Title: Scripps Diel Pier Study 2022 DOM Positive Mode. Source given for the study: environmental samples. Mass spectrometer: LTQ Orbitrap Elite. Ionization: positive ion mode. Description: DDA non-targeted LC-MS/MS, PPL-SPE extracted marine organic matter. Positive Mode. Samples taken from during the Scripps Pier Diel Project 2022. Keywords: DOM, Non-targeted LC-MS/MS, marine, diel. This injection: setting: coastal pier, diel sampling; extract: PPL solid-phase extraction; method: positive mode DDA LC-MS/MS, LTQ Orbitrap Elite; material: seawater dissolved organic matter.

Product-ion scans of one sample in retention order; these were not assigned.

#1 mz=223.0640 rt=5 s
223.061; 999
195.064; 121
177.054; 115
149.059; 114
205.049; 113
177.090; 108
163.075; 104
205.085; 96
205.121; 80
207.030; 75

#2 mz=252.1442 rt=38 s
234.112; 999
192.101; 459
224.115; 340
178.086; 324
104.106; 315
234.131; 214
234.151; 163

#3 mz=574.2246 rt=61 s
347.144; 999
166.086; 472
164.070; 251
210.076; 246
180.102; 117
429.149; 99
416.182; 73
184.097; 71
303.119; 67
574.233; 60

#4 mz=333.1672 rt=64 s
261.107; 999
301.139; 115
73.064; 41

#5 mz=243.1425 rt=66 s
243.139; 999
197.095; 12
149.096; 12
215.107; 9
225.126; 9
215.070; 8
225.091; 8
201.125; 8
197.132; 7
100.112; 7

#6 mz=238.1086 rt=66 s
238.106; 999
178.086; 361
220.096; 41
220.060; 20
220.131; 16
192.065; 13
210.076; 11
192.101; 10
194.117; 7
206.080; 7

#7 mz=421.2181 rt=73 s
72.080; 999
231.133; 211
403.107; 88
375.117; 55
403.158; 40
385.105; 28
404.101; 22
357.105; 22
385.140; 21
329.109; 21

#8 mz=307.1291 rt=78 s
307.130; 999
263.175; 478
289.119; 99
245.164; 70
162.091; 47
289.082; 32
261.125; 21
180.101; 19
227.154; 19
289.154; 16

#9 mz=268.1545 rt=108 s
268.154; 999
250.106; 80
250.070; 33
222.075; 15
250.146; 11
222.110; 11
204.101; 8
232.095; 7
206.082; 6
232.062; 6

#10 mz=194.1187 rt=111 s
194.117; 999
176.070; 17
166.086; 14
176.034; 9
176.106; 8
135.044; 7
148.111; 7

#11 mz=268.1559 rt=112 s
268.153; 999
250.106; 122
250.071; 31
222.076; 21
222.111; 13
232.097; 12
250.140; 12
232.060; 8
224.118; 8
206.080; 7

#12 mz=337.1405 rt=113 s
337.142; 999
319.131; 231
291.099; 66
319.094; 62
291.136; 34
301.119; 24
320.114; 22
293.152; 18
305.113; 17
275.137; 17

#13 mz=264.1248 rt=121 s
264.122; 999
246.112; 106
85.028; 24
246.075; 18
205.052; 17
218.117; 16
218.081; 12
236.125; 8
204.064; 7
236.089; 7

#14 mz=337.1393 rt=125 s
337.143; 999
319.131; 196
319.096; 44
291.136; 34
291.099; 27
275.139; 22
320.116; 21
301.120; 21
293.152; 15
277.120; 14

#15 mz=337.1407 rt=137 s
337.142; 999
319.131; 207
319.094; 51
301.117; 41
275.139; 39
291.135; 38
305.115; 27
309.147; 25
319.168; 23
293.152; 21

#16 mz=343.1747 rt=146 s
208.029; 999
283.135; 728
325.150; 476
315.137; 444
182.049; 395
325.116; 394
254.051; 338
269.122; 332
297.147; 327
253.123; 305

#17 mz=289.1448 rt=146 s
271.071; 999
111.044; 101
272.074; 90
205.085; 33
245.092; 27
245.164; 26
99.044; 26
227.081; 23

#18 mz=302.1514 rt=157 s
302.152; 999
302.176; 137
302.213; 110
302.102; 22
301.156; 13
301.193; 11
301.120; 6

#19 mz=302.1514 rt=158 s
302.151; 999
302.212; 107
302.175; 105
302.102; 10
301.191; 9
301.155; 8

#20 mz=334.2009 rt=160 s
334.203; 999
334.167; 442
334.130; 107
333.187; 20
334.092; 11
333.147; 9
333.223; 8
334.004; 5

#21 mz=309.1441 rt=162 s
309.147; 999
291.136; 138
273.122; 44
291.101; 30
247.143; 19
277.119; 16
265.158; 12
263.141; 11
263.106; 10
265.117; 8

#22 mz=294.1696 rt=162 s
294.171; 999
276.161; 15
276.118; 9
277.116; 8
276.083; 7

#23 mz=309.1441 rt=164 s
309.147; 999
291.135; 100
277.120; 21
291.100; 21
263.140; 16
247.145; 13
273.125; 11
291.171; 11
265.156; 8
249.125; 7

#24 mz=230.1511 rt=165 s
230.150; 999
230.118; 165
230.079; 104
230.097; 93
230.014; 58
230.186; 42
230.045; 9
229.133; 6
229.078; 5

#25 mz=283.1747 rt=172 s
265.123; 999
89.059; 812
133.085; 513
265.154; 405
255.729; 284
97.982; 273
61.009; 271
177.166; 270
215.884; 266
98.999; 253

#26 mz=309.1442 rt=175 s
309.146; 999
291.135; 231
291.099; 95
263.140; 53
265.153; 44
247.142; 44
277.119; 31
264.124; 31
292.119; 29
151.061; 28

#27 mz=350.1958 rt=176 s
350.198; 999
332.186; 17

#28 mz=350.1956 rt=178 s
350.195; 999
332.186; 18

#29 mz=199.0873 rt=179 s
199.086; 999
193.064; 84
187.054; 51
169.064; 18
170.059; 15
179.049; 15
165.070; 9
175.054; 6
189.069; 5
170.955; 5

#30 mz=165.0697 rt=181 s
165.069; 999
137.096; 13
147.080; 13
123.080; 12
137.059; 12
119.085; 10
141.065; 6

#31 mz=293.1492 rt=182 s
293.151; 999
275.139; 130
275.106; 32
261.122; 22
265.122; 11
247.110; 10
243.112; 10
247.144; 9
233.093; 7
276.124; 7

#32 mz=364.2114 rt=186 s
364.212; 999
332.185; 45
346.133; 29
346.169; 21
318.135; 14
328.118; 8
346.202; 8
318.100; 7
346.093; 6
347.118; 6

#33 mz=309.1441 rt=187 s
291.135; 999
291.099; 557
249.088; 456
292.119; 280
263.140; 194
264.123; 184
235.058; 167
246.112; 156
277.119; 155
273.086; 153

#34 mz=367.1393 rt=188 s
349.138; 999
349.101; 407
349.176; 275
307.129; 246
335.124; 233
195.064; 209
321.141; 200
331.126; 168
331.089; 156
285.112; 151

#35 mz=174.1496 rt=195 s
114.127; 999
174.148; 762

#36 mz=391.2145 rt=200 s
373.137; 999
373.175; 735
197.118; 291
347.161; 274
345.143; 264
359.163; 228
311.184; 215
359.126; 156
341.115; 155
163.212; 150

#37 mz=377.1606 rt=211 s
359.161; 999
359.125; 467
345.146; 397
368.671; 190
222.005; 184
209.883; 181
159.117; 175
359.066; 174
345.111; 173
142.978; 170

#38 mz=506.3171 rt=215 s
192.100; 999
488.199; 916
178.086; 455
339.163; 417
206.757; 402
69.073; 399
53.068; 393
287.106; 387
185.053; 376
324.779; 375

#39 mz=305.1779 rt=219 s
287.139; 999
273.122; 695
245.092; 404
287.101; 377
264.041; 360
112.992; 317
145.924; 311
110.868; 301

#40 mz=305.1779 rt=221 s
287.138; 999
205.097; 535
273.122; 534
287.103; 381
277.120; 306
259.144; 297
245.091; 267
263.103; 239
259.108; 232
287.173; 223

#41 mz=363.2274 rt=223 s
363.229; 999
319.200; 140
105.069; 29
246.184; 28
229.158; 25
245.153; 22
118.049; 20
119.085; 15
217.159; 10
109.101; 10

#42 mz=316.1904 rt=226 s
316.192; 999
176.107; 54
272.200; 36
148.112; 7

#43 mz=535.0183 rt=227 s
517.231; 999
375.165; 567
268.867; 346
506.807; 333
236.147; 327
516.221; 323
145.955; 308
52.007; 295
335.198; 295
117.044; 291

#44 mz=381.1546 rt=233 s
363.154; 999
349.140; 740
195.065; 495
363.193; 462
321.149; 354
345.142; 264
331.129; 253
335.159; 251
317.143; 250
317.107; 228

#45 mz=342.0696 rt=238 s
282.995; 999
158.072; 881
204.079; 733
324.170; 490
165.066; 439
324.135; 429
159.081; 418
250.130; 417
314.145; 344
229.932; 259

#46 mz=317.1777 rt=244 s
128.872; 999
58.906; 853
81.015; 796
58.897; 766
54.976; 732

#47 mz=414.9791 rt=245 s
223.127; 999
369.179; 811
274.178; 737
397.174; 723
65.956; 721
84.878; 614
62.076; 557

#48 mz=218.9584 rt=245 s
209.039; 999
150.077; 723
195.024; 606
204.093; 593
203.086; 591
200.948; 573
190.123; 564
190.086; 519
191.084; 466

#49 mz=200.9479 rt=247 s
200.948; 999
177.069; 49
172.953; 34
195.081; 11
176.062; 8

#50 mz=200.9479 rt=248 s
200.948; 999
177.070; 693
195.080; 170
176.062; 96
189.070; 37
172.953; 35

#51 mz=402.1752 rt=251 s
384.146; 999
236.147; 879
384.186; 782
367.139; 619
356.154; 593
349.128; 474
321.135; 464
374.162; 355
340.159; 353
366.170; 353

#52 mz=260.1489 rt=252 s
216.057; 999
244.051; 922
240.057; 865
242.080; 477
232.097; 367
248.062; 319
245.095; 247
242.154; 214
214.087; 213
242.118; 213

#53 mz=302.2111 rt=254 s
302.210; 999
301.070; 218
302.075; 155
302.178; 137
302.106; 74
302.144; 61
301.098; 36
301.197; 25
301.158; 17
302.017; 16

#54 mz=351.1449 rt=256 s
333.144; 999
319.128; 711
305.115; 662
333.181; 533
319.165; 466
277.118; 391
321.191; 363
291.136; 339
333.109; 305
319.093; 262

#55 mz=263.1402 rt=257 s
263.139; 999
152.070; 24
231.149; 12
219.148; 12
245.129; 9
235.111; 8

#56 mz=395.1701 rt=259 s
378.131; 999
158.060; 873
360.121; 308
346.105; 216
363.109; 127
220.073; 122
199.135; 77
126.091; 77
215.143; 72
378.185; 53

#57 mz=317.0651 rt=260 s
317.065; 999
302.041; 260

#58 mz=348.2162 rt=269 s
348.218; 999
316.190; 50
330.138; 24
330.174; 18
330.208; 17
302.140; 14
288.121; 12
316.116; 11
312.164; 5

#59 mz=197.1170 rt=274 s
187.054; 999
191.049; 783
185.038; 702
163.053; 373
173.038; 290
177.033; 246
167.049; 128
139.054; 112
153.033; 87
123.022; 87

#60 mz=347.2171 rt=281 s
329.149; 999
315.133; 991
329.186; 843
214.180; 702
192.174; 700

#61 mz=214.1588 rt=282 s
214.159; 999
213.070; 983
214.077; 638
214.179; 134
214.121; 85
213.100; 25
213.127; 24
213.143; 14

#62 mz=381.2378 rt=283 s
246.185; 999
254.879; 715
152.059; 623
103.127; 602
316.785; 587
226.879; 540
268.157; 526
94.911; 512
93.935; 487
240.284; 483

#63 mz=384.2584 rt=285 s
276.197; 999
284.242; 624
263.974; 422
68.880; 416
194.989; 411
310.121; 392
226.857; 391
309.366; 388
265.977; 384
312.197; 384

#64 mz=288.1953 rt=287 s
288.195; 999
279.022; 14

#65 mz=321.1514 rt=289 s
321.152; 999
129.036; 29
303.135; 14
279.136; 14
289.119; 12
293.119; 11
247.110; 10
171.118; 8
157.101; 8
275.143; 7

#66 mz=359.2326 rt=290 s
359.234; 999
205.133; 212
135.080; 72
341.220; 43
161.095; 41
107.085; 39
164.106; 37
342.205; 34
312.195; 33
149.095; 30

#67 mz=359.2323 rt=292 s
359.235; 999
205.133; 402
135.080; 112
161.095; 83
164.107; 73
196.132; 62
149.095; 61
342.205; 59
133.101; 56
107.085; 54

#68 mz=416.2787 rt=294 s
398.268; 999
274.215; 494
190.158; 219
136.061; 133
380.258; 120
380.049; 74
398.226; 62
398.168; 54
138.128; 53
370.275; 51

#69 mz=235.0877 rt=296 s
235.087; 999
223.050; 16

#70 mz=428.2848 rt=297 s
428.290; 999
384.136; 83
410.271; 72
141.048; 53
89.059; 51
192.101; 51
230.155; 39
234.112; 26
150.812; 26
60.996; 25

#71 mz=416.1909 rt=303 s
193.121; 999
291.194; 986
318.279; 495
175.111; 464
409.425; 337
375.304; 331
315.124; 324
246.996; 308
340.068; 308
217.844; 304

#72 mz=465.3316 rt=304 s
433.304; 999
465.334; 715
415.294; 347
170.117; 42
196.133; 38
156.101; 35
194.117; 29
447.322; 28
447.170; 23
203.142; 20

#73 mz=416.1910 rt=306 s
318.278; 999
196.132; 845
408.005; 733
170.865; 527
195.120; 490
142.085; 447
288.317; 439
250.075; 431
67.998; 427
72.027; 426

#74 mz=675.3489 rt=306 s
675.346; 999
602.349; 252
601.346; 227
176.106; 224
177.110; 47
75.038; 44
603.352; 31
234.111; 25
206.117; 24
66.927; 13

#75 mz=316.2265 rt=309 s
316.226; 999
300.061; 6

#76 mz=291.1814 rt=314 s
281.037; 999
271.016; 897
285.032; 636
289.028; 611
273.121; 575
263.142; 387
263.106; 359
279.023; 344
245.117; 320
273.148; 299

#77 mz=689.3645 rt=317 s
689.362; 999
615.362; 172
190.122; 161
248.127; 143
220.132; 71
616.364; 61
191.126; 21
307.164; 21
249.131; 15
221.136; 8

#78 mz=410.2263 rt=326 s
410.226; 999
392.215; 20
372.252; 12
154.086; 11
145.133; 7
310.174; 7

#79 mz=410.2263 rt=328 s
410.226; 999
372.252; 20
154.086; 8
373.256; 7
310.174; 7
164.107; 5
208.133; 5

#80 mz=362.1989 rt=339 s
298.201; 999
344.242; 244

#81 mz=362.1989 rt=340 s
298.201; 999
192.068; 183
189.883; 120

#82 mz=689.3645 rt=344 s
689.362; 999
601.346; 313
176.106; 265
602.351; 57
177.113; 35
234.112; 27
206.117; 27
293.150; 10

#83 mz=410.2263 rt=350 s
410.227; 999
127.039; 23
145.049; 18
154.086; 13
236.164; 9
310.174; 8
372.252; 6

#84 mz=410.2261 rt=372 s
410.227; 999
154.086; 15
236.164; 9
310.174; 7
372.253; 6
129.027; 6
164.106; 5

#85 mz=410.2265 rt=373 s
410.228; 999
372.254; 16
154.086; 13
133.100; 11
373.257; 9
207.138; 8
159.116; 8
354.245; 8
164.106; 7
112.112; 7

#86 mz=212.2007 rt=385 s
212.201; 999
155.143; 23

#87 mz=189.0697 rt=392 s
189.069; 999
169.060; 6

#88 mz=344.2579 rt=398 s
344.258; 999
343.107; 495
344.113; 269
344.064; 45
344.741; 32
344.188; 24
344.152; 19
343.056; 9
343.073; 8
343.242; 7

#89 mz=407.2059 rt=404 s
407.208; 999
389.200; 66
375.153; 56
147.080; 50
389.245; 49
253.122; 46
347.190; 44
104.107; 42
236.128; 39
285.122; 39

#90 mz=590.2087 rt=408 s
196.133; 999
136.112; 238
197.136; 167
137.115; 31
590.208; 29
166.122; 29
178.122; 22

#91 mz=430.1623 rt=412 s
411.257; 999
394.180; 610
401.154; 560
385.198; 486
161.096; 456
241.124; 387
77.907; 255
81.935; 253
102.956; 247
143.907; 243

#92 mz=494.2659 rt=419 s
96.080; 999
175.160; 539
186.095; 373
224.252; 371
441.287; 340
377.694; 338
76.874; 312
57.060; 296
52.961; 293

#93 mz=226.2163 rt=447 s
226.216; 999
226.078; 106
226.176; 9
226.189; 7
226.256; 6

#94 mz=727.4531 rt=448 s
727.451; 999
710.442; 131
709.439; 104
80.939; 54
226.211; 39
298.767; 27
711.458; 27
627.408; 25
87.864; 23
675.125; 16

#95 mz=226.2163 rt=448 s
226.077; 999
226.216; 774
225.066; 42
226.132; 21
226.050; 15
226.188; 15
226.175; 12
226.038; 11
226.162; 9

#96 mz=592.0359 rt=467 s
372.148; 999
592.035; 567
374.145; 379
258.125; 242
574.025; 74
454.072; 65
354.138; 55
429.991; 44
240.115; 43
96.080; 42

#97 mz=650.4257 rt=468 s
650.430; 999
298.200; 647
632.415; 320
88.039; 228
436.305; 199
155.106; 188
280.190; 170
614.405; 170
448.305; 151
185.117; 139

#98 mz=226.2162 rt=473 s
226.216; 999
226.078; 103
226.256; 9
226.249; 9
226.176; 7

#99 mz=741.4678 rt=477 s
741.464; 999
682.448; 235
681.452; 113
189.948; 74
183.003; 52
466.318; 51
506.222; 51
393.693; 49
274.213; 49
243.963; 46

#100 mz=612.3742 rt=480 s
612.376; 999
594.360; 745
520.364; 302
538.377; 233
576.359; 148
316.175; 130
226.208; 122
300.045; 87
508.398; 86
298.704; 85

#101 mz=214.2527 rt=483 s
214.252; 999
213.070; 641
214.076; 478
214.123; 24
214.157; 22
213.095; 8
213.106; 6

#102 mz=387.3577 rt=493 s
268.263; 999
269.266; 989
120.101; 47
370.237; 27
275.053; 20
261.902; 20

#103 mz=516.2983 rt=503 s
184.073; 999
104.107; 203
185.076; 163
186.077; 118
105.110; 61
86.096; 38

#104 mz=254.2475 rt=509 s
254.247; 999
182.015; 21
172.030; 7
158.015; 6

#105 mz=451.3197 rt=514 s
268.263; 999
392.227; 34
86.096; 29
336.124; 25

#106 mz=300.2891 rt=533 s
300.289; 999
104.070; 43

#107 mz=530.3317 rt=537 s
432.346; 999
530.333; 168
270.206; 110
184.073; 66
104.106; 37
149.096; 31
135.080; 30
151.111; 29
512.301; 29
121.100; 25

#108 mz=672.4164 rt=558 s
278.026; 999
366.079; 251
359.221; 246
97.065; 114
184.073; 107
654.260; 105
163.112; 103
330.057; 91
636.246; 90
187.087; 83

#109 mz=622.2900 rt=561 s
524.312; 999
622.288; 463
506.302; 214
604.281; 116
586.271; 57
488.292; 54
156.101; 49
432.266; 37
530.241; 34
224.758; 25

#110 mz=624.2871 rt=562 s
526.311; 999
525.316; 508
624.286; 346
508.300; 152
606.277; 94
527.314; 54
507.304; 51
156.102; 45
490.289; 44
588.267; 40

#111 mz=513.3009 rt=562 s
513.302; 999
313.273; 607
139.015; 151
314.276; 107
213.052; 63
57.034; 49
433.270; 29
201.034; 25
177.030; 16
195.041; 12

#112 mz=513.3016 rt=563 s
313.273; 999
513.303; 797
139.015; 220
308.294; 112
213.052; 79
433.269; 51
184.073; 36
201.034; 32
57.033; 30
95.085; 22

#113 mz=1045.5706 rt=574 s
1013.540; 999
1045.565; 300
995.528; 193
771.441; 107
128.027; 67
803.461; 49
262.780; 45
513.057; 45
360.743; 44
947.929; 41

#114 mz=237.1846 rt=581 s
237.184; 999
237.070; 151
237.129; 35
237.150; 24
237.214; 5

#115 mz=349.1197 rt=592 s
274.119; 999
349.119; 987
275.123; 114
259.096; 74
245.080; 47

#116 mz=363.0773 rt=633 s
363.077; 999
348.053; 6

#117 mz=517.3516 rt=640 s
265.142; 999
109.101; 826
123.116; 816
319.189; 792
517.355; 539
499.340; 516
127.111; 452
121.101; 421
113.095; 414
317.174; 360

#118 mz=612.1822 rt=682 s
357.067; 999
355.069; 635
239.094; 576
91.057; 446
299.061; 393
356.070; 353
301.058; 346
167.055; 318
241.091; 265
375.078; 258
